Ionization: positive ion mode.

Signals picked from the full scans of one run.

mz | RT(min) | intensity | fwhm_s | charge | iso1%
716.202 | 15.97 | 1.2e1 | 4 | - | -
582.590 | 15.97 | 5.4e1 | 6 | 1 | 43
610.604 | 15.97 | 4.3e1 | 7 | - | -
574.527 | 15.97 | 4.1e1 | 9 | - | -
537.508 | 15.97 | 2.7e1 | 5 | - | -
284.911 | 15.97 | 2.2e1 | 4 | - | -
657.608 | 15.97 | 2.1e1 | 5 | - | -
102.125 | 15.97 | 1.4e1 | 5 | - | -
553.547 | 15.98 | 4.0e1 | 20 | - | -
660.636 | 15.98 | 3.8e1 | 3 | 1 | 61
186.979 | 15.98 | 3.3e1 | 14 | - | -
692.688 | 15.98 | 3.2e1 | 7 | - | -
551.517 | 15.98 | 3.0e1 | 6 | - | -
424.357 | 15.98 | 1.6e1 | 4 | - | -
529.441 | 15.98 | 1.3e1 | 5 | - | -
495.463 | 15.98 | 1.3e1 | 6 | - | -
758.695 | 15.98 | 1.1e1 | 6 | - | -
597.487 | 15.98 | 1.0e1 | 6 | - | -
602.565 | 15.99 | 4.4e1 | 10 | - | -
565.539 | 15.99 | 4.3e1 | 9 | - | -
621.608 | 15.99 | 4.0e1 | 12 | - | -
384.347 | 15.99 | 2.6e1 | 5 | - | -
720.702 | 15.99 | 1.9e1 | 5 | - | -
813.494 | 15.99 | 1.5e1 | 5 | - | -
934.633 | 15.99 | 1.1e1 | 3 | - | -
459.311 | 15.99 | 1.1e1 | 6 | - | -
676.661 | 16.00 | 4.4e1 | 4 | - | -
680.683 | 16.00 | 3.5e1 | 4 | - | -
357.262 | 16.00 | 2.2e1 | 5 | - | -
665.441 | 16.00 | 1.4e1 | 3 | - | -
664.653 | 16.01 | 4.4e1 | 14 | - | -
595.591 | 16.01 | 3.5e1 | 7 | - | -
141.987 | 16.01 | 3.3e1 | 5 | - | -
587.532 | 16.01 | 2.2e1 | 4 | - | -
441.319 | 16.01 | 2.0e1 | 5 | - | -
415.317 | 16.01 | 1.5e1 | 5 | - | -
143.963 | 16.02 | 5.6e1 | 7 | - | -
658.613 | 16.02 | 4.0e1 | 8 | - | -
603.550 | 16.02 | 3.8e1 | 10 | - | -
534.492 | 16.02 | 3.6e1 | 6 | - | -
861.480 | 16.02 | 2.3e1 | 4 | - | -
685.625 | 16.02 | 1.6e1 | 5 | - | -
619.441 | 16.02 | 1.4e1 | 4 | - | -
273.163 | 16.02 | 1.3e1 | 4 | - | -
101.011 | 16.02 | 1.2e1 | 4 | - | -
105.959 | 16.02 | 1.2e1 | 10 | - | -
652.658 | 16.02 | 3.2e1 | 4 | - | -
569.572 | 16.02 | 2.6e1 | 7 | - | -
705.682 | 16.02 | 2.0e1 | 4 | - | -
616.569 | 16.03 | 5.1e1 | 9 | - | -
644.594 | 16.03 | 4.7e1 | 13 | - | -
601.552 | 16.03 | 2.4e1 | 5 | - | -
641.567 | 16.03 | 2.1e1 | 4 | - | -
719.517 | 16.03 | 1.5e1 | 4 | - | -
862.454 | 16.03 | 1.2e1 | 4 | - | -
703.532 | 16.03 | 1.2e1 | 3 | - | -
600.412 | 16.04 | 4.9e1 | 3 | - | -
674.641 | 16.04 | 3.9e1 | 4 | - | -
484.385 | 16.04 | 2.4e1 | 4 | - | -
927.223 | 16.04 | 2.0e1 | 6 | - | -
691.688 | 16.04 | 1.6e1 | 4 | - | -
101.505 | 16.04 | 1.2e1 | 7 | - | -
524.518 | 16.05 | 4.4e1 | 9 | - | -
567.556 | 16.05 | 4.3e1 | 9 | - | -
510.490 | 16.05 | 3.3e1 | 4 | - | -
103.956 | 16.05 | 2.9e1 | 12 | - | -
700.663 | 16.05 | 2.5e1 | 6 | - | -
702.671 | 16.05 | 2.2e1 | 6 | - | -
624.620 | 16.06 | 5.7e1 | 11 | - | -
367.286 | 16.06 | 5.3e1 | 3 | - | -
610.619 | 16.06 | 4.5e1 | 4 | - | -
481.439 | 16.06 | 2.4e1 | 4 | - | -
669.614 | 16.06 | 2.1e1 | 4 | - | -
730.689 | 16.06 | 1.8e1 | 4 | - | -
512.505 | 16.07 | 3.6e1 | 5 | - | -
526.527 | 16.07 | 3.5e1 | 6 | - | -
112.084 | 16.07 | 2.0e1 | 10 | - | -
142.998 | 16.07 | 1.6e1 | 6 | - | -
554.554 | 16.08 | 5.6e1 | 7 | - | -
636.630 | 16.08 | 5.6e1 | 18 | 1 | 56
635.627 | 16.08 | 3.3e1 | 5 | - | -
539.533 | 16.08 | 2.8e1 | 11 | - | -
533.478 | 16.08 | 1.7e1 | 7 | - | -
170.102 | 16.08 | 1.4e1 | 4 | - | -
600.531 | 16.08 | 3.0e1 | 4 | - | -
862.487 | 16.08 | 1.9e1 | 4 | - | -
654.711 | 16.08 | 1.8e1 | 3 | - | -
544.487 | 16.08 | 1.6e1 | 4 | - | -
489.334 | 16.08 | 1.5e1 | 4 | - | -
335.283 | 16.08 | 1.0e1 | 3 | - | -
623.632 | 16.09 | 2.5e1 | 4 | - | -
651.654 | 16.09 | 2.3e1 | 6 | - | -
526.409 | 16.09 | 1.6e1 | 4 | - | -
524.506 | 16.10 | 5.1e1 | 6 | - | -
672.630 | 16.10 | 4.2e1 | 5 | - | -
284.288 | 16.10 | 2.9e1 | 5 | - | -
484.377 | 16.10 | 2.1e1 | 3 | - | -
598.615 | 16.10 | 2.0e1 | 3 | - | -
366.327 | 16.10 | 9.1e0 | 5 | - | -
564.553 | 16.11 | 5.6e1 | 3 | - | -
562.531 | 16.11 | 4.7e1 | 16 | - | -
548.512 | 16.11 | 4.2e1 | 4 | - | -
688.659 | 16.11 | 3.5e1 | 8 | - | -
577.534 | 16.11 | 3.5e1 | 5 | - | -
686.642 | 16.11 | 3.3e1 | 6 | - | -
546.487 | 16.11 | 3.0e1 | 10 | - | -
541.550 | 16.11 | 2.8e1 | 7 | - | -
671.629 | 16.11 | 2.3e1 | 3 | - | -
747.565 | 16.11 | 2.1e1 | 3 | - | -
596.596 | 16.12 | 5.0e1 | 5 | - | -
586.522 | 16.12 | 3.0e1 | 7 | - | -
170.099 | 16.12 | 1.6e1 | 3 | - | -
491.416 | 16.12 | 1.3e1 | 3 | - | -
883.450 | 16.12 | 1.1e1 | 5 | - | -
522.500 | 16.13 | 3.6e1 | 4 | - | -
628.572 | 16.13 | 3.2e1 | 6 | - | -
601.538 | 16.13 | 3.0e1 | 4 | - | -
702.686 | 16.13 | 2.2e1 | 3 | - | -
616.432 | 16.13 | 1.6e1 | 5 | - | -
733.550 | 16.13 | 1.2e1 | 4 | - | -
634.612 | 16.13 | 5.5e1 | 9 | - | -
861.486 | 16.13 | 2.7e1 | 4 | - | -
313.239 | 16.13 | 2.4e1 | 3 | - | -
112.089 | 16.13 | 1.9e1 | 5 | - | -
518.477 | 16.13 | 1.8e1 | 6 | - | -
602.558 | 16.14 | 5.4e1 | 12 | - | -
644.597 | 16.14 | 3.9e1 | 6 | - | -
575.520 | 16.14 | 3.3e1 | 6 | - | -
625.625 | 16.14 | 3.1e1 | 4 | - | -
670.615 | 16.14 | 2.9e1 | 5 | - | -
357.254 | 16.14 | 1.9e1 | 3 | - | -
514.536 | 16.14 | 1.5e1 | 5 | - | -
142.989 | 16.14 | 1.1e1 | 4 | - | -
589.536 | 16.15 | 3.3e1 | 15 | - | -
141.982 | 16.15 | 3.1e1 | 7 | - | -
140.999 | 16.15 | 3.1e1 | 5 | - | -
656.593 | 16.15 | 2.8e1 | 6 | - | -
611.620 | 16.15 | 2.5e1 | 5 | - | -
217.108 | 16.15 | 2.3e1 | 4 | - | -
685.420 | 16.15 | 9.1e0 | 6 | - | -
630.585 | 16.16 | 4.9e1 | 5 | - | -
607.596 | 16.16 | 4.4e1 | 5 | - | -
548.505 | 16.16 | 4.1e1 | 3 | - | -
678.669 | 16.16 | 3.7e1 | 7 | - | -
637.648 | 16.16 | 2.8e1 | 3 | - | -
537.509 | 16.16 | 2.6e1 | 3 | - | -
497.472 | 16.16 | 1.9e1 | 4 | - | -
112.518 | 16.16 | 1.8e1 | 7 | - | -
727.691 | 16.16 | 1.1e1 | 5 | - | -
591.562 | 16.17 | 3.7e1 | 6 | - | -
511.494 | 16.17 | 2.7e1 | 6 | - | -
528.546 | 16.17 | 2.2e1 | 10 | - | -
506.466 | 16.17 | 2.2e1 | 5 | - | -
407.340 | 16.17 | 1.6e1 | 5 | - | -
495.456 | 16.17 | 1.5e1 | 4 | - | -
652.650 | 16.18 | 5.7e1 | 12 | - | -
700.656 | 16.18 | 2.7e1 | 6 | - | -
354.360 | 16.18 | 2.3e1 | 3 | - | -
715.168 | 16.18 | 2.1e1 | 3 | - | -
600.415 | 16.18 | 1.7e1 | 5 | - | -
609.607 | 16.19 | 4.9e1 | 7 | - | -
619.592 | 16.19 | 4.4e1 | 14 | - | -
663.656 | 16.19 | 3.0e1 | 16 | - | -
498.492 | 16.19 | 2.5e1 | 7 | - | -
626.548 | 16.19 | 2.1e1 | 4 | - | -
284.303 | 16.19 | 1.9e1 | 5 | - | -
579.556 | 16.19 | 5.3e1 | 21 | - | -
660.630 | 16.19 | 5.1e1 | 12 | - | -
551.532 | 16.19 | 4.1e1 | 10 | - | -
560.510 | 16.19 | 3.5e1 | 6 | - | -
563.528 | 16.19 | 3.3e1 | 4 | - | -
525.521 | 16.19 | 2.9e1 | 6 | - | -
665.668 | 16.19 | 2.7e1 | 3 | - | -
140.995 | 16.19 | 2.6e1 | 4 | - | -
145.959 | 16.19 | 2.1e1 | 5 | - | -
754.685 | 16.19 | 1.6e1 | 4 | - | -
633.444 | 16.19 | 1.4e1 | 4 | - | -
129.989 | 16.19 | 1.1e1 | 6 | - | -
101.008 | 16.19 | 9.0e0 | 4 | - | -
577.545 | 16.20 | 3.6e1 | 5 | - | -
694.707 | 16.20 | 3.1e1 | 4 | - | -
583.599 | 16.20 | 2.1e1 | 3 | - | -
726.661 | 16.20 | 1.9e1 | 6 | - | -
408.357 | 16.20 | 1.9e1 | 4 | - | -
649.640 | 16.21 | 4.1e1 | 6 | - | -
716.673 | 16.21 | 2.4e1 | 5 | - | -
693.603 | 16.21 | 1.5e1 | 4 | - | -
545.480 | 16.21 | 1.4e1 | 5 | - | -
646.622 | 16.22 | 5.4e1 | 14 | - | -
581.573 | 16.22 | 4.6e1 | 10 | - | -
523.490 | 16.22 | 3.3e1 | 25 | - | -
586.523 | 16.22 | 3.1e1 | 3 | - | -
661.644 | 16.22 | 3.0e1 | 3 | - | -
671.636 | 16.22 | 2.9e1 | 5 | - | -
494.462 | 16.22 | 2.0e1 | 2 | - | -
746.562 | 16.22 | 1.5e1 | 4 | - | -
112.515 | 16.22 | 1.2e1 | 8 | - | -
526.534 | 16.23 | 3.9e1 | 9 | - | -
637.635 | 16.23 | 3.9e1 | 4 | - | -
563.523 | 16.23 | 3.6e1 | 20 | - | -
625.652 | 16.23 | 1.8e1 | 4 | - | -
556.586 | 16.23 | 1.8e1 | 4 | - | -
591.555 | 16.24 | 4.2e1 | 6 | - | -
587.507 | 16.24 | 2.4e1 | 5 | - | -
245.882 | 16.24 | 1.4e1 | 9 | - | -
554.553 | 16.24 | 5.5e1 | 4 | - | -
536.510 | 16.24 | 4.5e1 | 27 | - | -
524.513 | 16.24 | 4.1e1 | 3 | - | -
684.636 | 16.24 | 2.7e1 | 5 | - | -
217.107 | 16.24 | 2.4e1 | 10 | - | -
506.460 | 16.24 | 2.4e1 | 6 | - | -
533.464 | 16.24 | 1.9e1 | 3 | - | -
182.961 | 16.24 | 1.7e1 | 4 | - | -
697.635 | 16.24 | 1.7e1 | 4 | - | -
722.635 | 16.24 | 1.5e1 | 3 | - | -
143.961 | 16.25 | 3.8e1 | 15 | - | -
651.652 | 16.25 | 3.4e1 | 5 | - | -
644.601 | 16.26 | 4.9e1 | 11 | - | -
146.982 | 16.26 | 4.2e1 | 36 | - | -
623.614 | 16.26 | 3.9e1 | 10 | - | -
704.703 | 16.26 | 2.9e1 | 4 | - | -
730.683 | 16.26 | 2.4e1 | 4 | - | -
573.502 | 16.26 | 2.4e1 | 5 | - | -
703.682 | 16.26 | 1.9e1 | 3 | - | -
732.750 | 16.26 | 1.3e1 | 5 | - | -
595.583 | 16.27 | 5.0e1 | 8 | - | -
593.575 | 16.27 | 5.0e1 | 8 | - | -
508.476 | 16.27 | 2.9e1 | 6 | - | -
384.349 | 16.27 | 1.9e1 | 6 | - | -
648.636 | 16.28 | 5.3e1 | 5 | - | -
548.515 | 16.28 | 4.3e1 | 9 | - | -
182.189 | 16.28 | 4.1e1 | 5 | - | -
649.628 | 16.28 | 3.5e1 | 11 | - | -
696.623 | 16.28 | 2.1e1 | 4 | - | -
729.678 | 16.28 | 1.6e1 | 4 | - | -
602.563 | 16.29 | 4.8e1 | 7 | - | -
688.656 | 16.29 | 3.5e1 | 5 | - | -
631.592 | 16.29 | 3.3e1 | 2 | - | -
590.558 | 16.30 | 5.8e1 | 18 | - | -
406.332 | 16.30 | 5.3e1 | 3 | - | -
621.600 | 16.30 | 4.5e1 | 16 | - | -
609.601 | 16.30 | 4.2e1 | 4 | - | -
637.642 | 16.30 | 3.6e1 | 7 | - | -
583.576 | 16.30 | 2.7e1 | 4 | - | -
494.460 | 16.30 | 2.0e1 | 3 | - | -
136.022 | 16.30 | 1.9e1 | 9 | - | -
763.528 | 16.30 | 1.8e1 | 4 | - | -
149.022 | 16.30 | 1.0e1 | 4 | - | -
550.527 | 16.30 | 5.7e1 | 7 | - | -
582.591 | 16.30 | 5.6e1 | 5 | - | -
103.959 | 16.30 | 2.5e1 | 21 | - | -
634.142 | 16.30 | 2.0e1 | 2 | - | -
709.706 | 16.30 | 1.8e1 | 3 | - | -
642.210 | 16.30 | 1.2e1 | 3 | - | -
752.710 | 16.30 | 1.2e1 | 4 | - | -
588.542 | 16.31 | 5.1e1 | 14 | - | -
595.576 | 16.31 | 4.7e1 | 5 | - | -
684.624 | 16.31 | 2.9e1 | 3 | - | -
597.606 | 16.31 | 2.9e1 | 8 | - | -
535.486 | 16.31 | 2.4e1 | 4 | - | -
726.705 | 16.31 | 1.4e1 | 4 | - | -
492.432 | 16.31 | 1.3e1 | 5 | - | -
524.507 | 16.32 | 3.5e1 | 4 | - | -
625.627 | 16.32 | 3.5e1 | 6 | - | -
601.540 | 16.32 | 3.1e1 | 6 | - | -
424.367 | 16.32 | 2.2e1 | 10 | - | -
677.656 | 16.32 | 2.2e1 | 4 | - | -
468.420 | 16.32 | 2.2e1 | 4 | - | -
740.653 | 16.32 | 1.5e1 | 4 | - | -
610.608 | 16.33 | 4.4e1 | 7 | - | -
614.561 | 16.33 | 3.1e1 | 7 | - | -
512.506 | 16.33 | 2.9e1 | 8 | - | -
401.284 | 16.33 | 2.8e1 | 12 | - | -
313.246 | 16.33 | 2.5e1 | 11 | - | -
527.532 | 16.33 | 1.8e1 | 5 | - | -
533.361 | 16.33 | 1.4e1 | 5 | - | -
642.588 | 16.34 | 3.5e1 | 6 | - | -
686.639 | 16.34 | 3.3e1 | 5 | - | -
170.097 | 16.34 | 1.5e1 | 2 | - | -
186.985 | 16.34 | 1.2e1 | 2 | - | -
523.346 | 16.34 | 1.0e1 | 4 | - | -
652.664 | 16.35 | 4.2e1 | 3 | - | -
510.495 | 16.35 | 3.4e1 | 3 | - | -
690.692 | 16.35 | 2.9e1 | 3 | - | -
587.523 | 16.35 | 2.9e1 | 5 | - | -
763.511 | 16.35 | 2.1e1 | 3 | - | -
250.183 | 16.35 | 1.5e1 | 5 | - | -
624.630 | 16.35 | 4.6e1 | 16 | - | -
570.585 | 16.35 | 2.6e1 | 7 | - | -
655.570 | 16.35 | 2.2e1 | 4 | - | -
555.552 | 16.35 | 2.2e1 | 7 | - | -
391.285 | 16.35 | 2.0e1 | 3 | - | -
708.521 | 16.35 | 1.2e1 | 5 | - | -
596.601 | 16.36 | 5.3e1 | 23 | - | -
562.534 | 16.36 | 4.6e1 | 3 | - | -
656.594 | 16.36 | 3.4e1 | 7 | - | -
520.482 | 16.36 | 2.7e1 | 8 | - | -
607.281 | 16.36 | 2.5e1 | 3 | - | -
641.557 | 16.36 | 2.1e1 | 4 | - | -
147.939 | 16.36 | 1.2e1 | 7 | - | -
102.091 | 16.36 | 1.2e1 | 5 | - | -
671.593 | 16.37 | 3.0e1 | 5 | - | -
482.455 | 16.37 | 2.8e1 | 7 | - | -
699.630 | 16.37 | 2.4e1 | 10 | - | -
511.492 | 16.37 | 2.1e1 | 4 | - | -
506.470 | 16.37 | 1.9e1 | 4 | - | -
182.958 | 16.37 | 1.3e1 | 3 | - | -
521.476 | 16.38 | 2.5e1 | 9 | - | -
545.479 | 16.38 | 2.2e1 | 7 | - | -
384.343 | 16.38 | 2.1e1 | 4 | - | -
112.084 | 16.38 | 1.5e1 | 8 | - | -
479.434 | 16.38 | 1.4e1 | 6 | - | -
245.877 | 16.38 | 1.1e1 | 6 | - | -
567.557 | 16.39 | 4.4e1 | 15 | - | -
184.990 | 16.39 | 2.9e1 | 3 | - | -
601.537 | 16.39 | 2.5e1 | 3 | - | -
572.432 | 16.39 | 1.2e1 | 3 | - | -
549.512 | 16.40 | 3.7e1 | 12 | - | -
498.494 | 16.40 | 2.9e1 | 3 | - | -
588.535 | 16.41 | 3.9e1 | 6 | - | -
667.575 | 16.41 | 1.9e1 | 5 | - | -
710.649 | 16.41 | 1.7e1 | 3 | - | -
527.531 | 16.41 | 1.3e1 | 4 | - | -
591.557 | 16.41 | 4.4e1 | 5 | - | -
616.566 | 16.42 | 5.0e1 | 9 | - | -
577.544 | 16.42 | 4.3e1 | 5 | - | -
621.594 | 16.42 | 4.3e1 | 7 | - | -
602.548 | 16.42 | 4.1e1 | 3 | - | -
539.532 | 16.42 | 3.4e1 | 6 | - | -
385.293 | 16.42 | 3.0e1 | 11 | - | -
186.981 | 16.42 | 1.8e1 | 5 | - | -
243.885 | 16.42 | 1.6e1 | 10 | - | -
517.442 | 16.42 | 1.5e1 | 4 | - | -
408.364 | 16.42 | 1.5e1 | 3 | - | -
574.533 | 16.43 | 3.8e1 | 14 | - | -
551.506 | 16.43 | 3.5e1 | 4 | - | -
612.624 | 16.43 | 2.3e1 | 5 | - | -
380.326 | 16.43 | 2.2e1 | 4 | - | -
511.499 | 16.43 | 2.2e1 | 3 | - | -
621.431 | 16.43 | 1.9e1 | 5 | - | -
674.639 | 16.44 | 5.0e1 | 8 | - | -
525.510 | 16.44 | 2.7e1 | 5 | - | -
429.311 | 16.44 | 2.6e1 | 4 | - | -
676.657 | 16.45 | 5.3e1 | 4 | - | -
602.559 | 16.45 | 5.0e1 | 2 | - | -
540.545 | 16.45 | 4.1e1 | 11 | - | -
684.625 | 16.45 | 2.8e1 | 5 | - | -
832.624 | 16.45 | 2.4e1 | 2 | - | -
105.955 | 16.45 | 1.8e1 | 8 | - | -
575.517 | 16.46 | 3.2e1 | 7 | - | -
586.523 | 16.46 | 3.0e1 | 9 | - | -
700.675 | 16.46 | 2.0e1 | 3 | - | -
707.490 | 16.46 | 1.6e1 | 5 | - | -
538.524 | 16.46 | 5.1e1 | 10 | - | -
635.604 | 16.46 | 4.7e1 | 6 | - | -
549.503 | 16.46 | 3.0e1 | 6 | - | -
533.474 | 16.46 | 2.1e1 | 7 | - | -
708.507 | 16.46 | 2.0e1 | 8 | - | -
661.526 | 16.46 | 2.0e1 | 5 | - | -
140.998 | 16.46 | 1.3e1 | 3 | - | -
499.498 | 16.46 | 1.2e1 | 4 | - | -
605.579 | 16.47 | 4.8e1 | 8 | - | -
524.513 | 16.47 | 3.9e1 | 5 | - | -
588.546 | 16.47 | 3.7e1 | 4 | - | -
663.641 | 16.47 | 3.5e1 | 6 | - | -
542.560 | 16.47 | 2.7e1 | 4 | - | -
655.582 | 16.47 | 1.7e1 | 5 | - | -
609.590 | 16.48 | 4.7e1 | 4 | - | -
646.618 | 16.48 | 4.6e1 | 4 | - | -
443.336 | 16.48 | 2.2e1 | 6 | - | -
552.547 | 16.49 | 5.1e1 | 5 | - | -
601.532 | 16.49 | 4.0e1 | 3 | - | -
526.529 | 16.49 | 3.1e1 | 7 | - | -
675.652 | 16.49 | 2.9e1 | 4 | - | -
627.541 | 16.49 | 2.3e1 | 5 | - | -
597.493 | 16.49 | 1.7e1 | 6 | - | -
509.483 | 16.49 | 1.5e1 | 6 | - | -
616.573 | 16.50 | 5.1e1 | 5 | - | -
692.683 | 16.50 | 2.9e1 | 5 | - | -
549.516 | 16.50 | 2.7e1 | 5 | - | -
407.339 | 16.50 | 2.7e1 | 6 | - | -
555.571 | 16.50 | 2.1e1 | 5 | - | -
642.572 | 16.51 | 4.1e1 | 5 | - | -
548.509 | 16.51 | 3.7e1 | 11 | - | -
357.266 | 16.51 | 3.1e1 | 10 | - | -
711.633 | 16.51 | 1.9e1 | 4 | - | -
466.407 | 16.51 | 1.2e1 | 4 | - | -
552.535 | 16.52 | 4.9e1 | 5 | - | -
619.579 | 16.52 | 4.2e1 | 10 | - | -
637.622 | 16.52 | 4.1e1 | 4 | - | -
406.329 | 16.52 | 5.5e1 | 16 | - | -
568.580 | 16.52 | 4.9e1 | 4 | - | -
581.566 | 16.52 | 4.3e1 | 5 | - | -
647.619 | 16.52 | 3.5e1 | 4 | - | -
371.275 | 16.52 | 1.7e1 | 7 | - | -
611.508 | 16.52 | 1.6e1 | 4 | - | -
658.614 | 16.53 | 4.1e1 | 3 | - | -
705.508 | 16.53 | 3.2e1 | 4 | - | -
587.527 | 16.53 | 3.0e1 | 13 | - | -
139.988 | 16.53 | 2.7e1 | 5 | - | -
